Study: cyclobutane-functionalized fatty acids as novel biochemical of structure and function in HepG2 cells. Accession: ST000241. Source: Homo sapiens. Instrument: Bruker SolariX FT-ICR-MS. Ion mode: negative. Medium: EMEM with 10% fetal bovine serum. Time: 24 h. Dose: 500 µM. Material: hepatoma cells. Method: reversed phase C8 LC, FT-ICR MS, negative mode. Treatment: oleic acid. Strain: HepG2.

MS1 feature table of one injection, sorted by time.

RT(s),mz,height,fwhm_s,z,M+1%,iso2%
3027,751.516,7.5e4,8,-,-,-
3028,766.522,9.1e4,19,-,-,-
3033,751.517,7.5e4,8,-,-,-
3037,981.100,1.0e5,10,-,-,-
3050,831.639,8.7e4,6,-,-,-
3051,751.515,7.3e4,4,-,-,-
3052,766.522,1.2e5,26,-,-,-
3052,981.100,9.4e4,7,-,-,-
3061,649.274,7.0e4,6,-,-,-
3063,810.508,1.2e5,10,-,-,-
3065,875.560,1.2e5,26,-,-,-
3065,871.528,9.4e4,11,-,-,-
3067,860.672,8.8e4,5,-,-,-
3067,764.506,8.4e4,9,-,-,-
3070,897.544,1.1e5,18,-,-,-
3071,817.548,1.1e5,9,-,-,-
3071,776.546,8.9e4,7,-,-,-
3073,803.609,9.2e4,6,-,-,-
3073,276.204,8.6e4,19,-,-,-
3075,856.576,1.2e5,23,-,-,-
3075,832.608,1.0e5,12,-,-,-
3076,267.531,7.3e4,13,-,-,-
3077,744.541,1.2e5,26,-,-,-
3080,830.593,8.0e4,6,-,-,-
3082,964.523,1.1e5,7,-,-,-
3085,898.555,1.0e5,15,-,-,-
3085,268.875,9.7e4,45,-,-,-
3085,277.548,7.6e4,32,-,-,-
3086,832.609,1.0e5,13,-,-,-
3088,669.087,7.5e4,9,-,-,-
3088,223.036,7.2e4,16,-,-,-
3089,856.576,1.2e5,6,-,-,-
3091,901.575,8.3e4,8,-,-,-
3094,276.876,7.5e4,14,-,-,-
3094,832.641,9.4e4,14,-,-,-
3097,669.087,9.4e4,6,-,-,-
3098,275.048,5.5e4,7,-,-,-
3106,831.640,1.1e5,5,-,-,-
3108,828.087,9.8e4,13,-,-,-
3111,808.579,1.1e5,6,-,-,-
3113,669.087,8.1e4,11,-,-,-
3126,828.085,9.3e4,11,-,-,-
3126,223.036,6.0e4,14,-,-,-
3136,223.036,5.9e4,12,-,-,-
3138,669.058,8.2e4,5,-,-,-
3180,981.101,1.2e5,18,-,-,-
3183,648.793,6.0e4,9,-,-,-
3242,223.036,5.0e4,13,-,-,-
3291,648.834,6.6e4,12,-,-,-
3357,669.057,8.3e4,7,-,-,-
3359,669.088,7.9e4,4,-,-,-
3373,981.100,9.7e4,12,-,-,-
3418,981.100,1.0e5,18,-,-,-
3453,223.036,5.2e4,9,-,-,-
3453,828.085,8.0e4,8,-,-,-
3508,649.713,7.5e4,9,-,-,-
3521,223.036,6.0e4,7,-,-,-
3531,669.059,7.9e4,8,-,-,-
3537,982.102,8.4e4,7,-,-,-
3552,981.100,1.2e5,14,-,-,-
3574,223.036,5.0e4,10,-,-,-
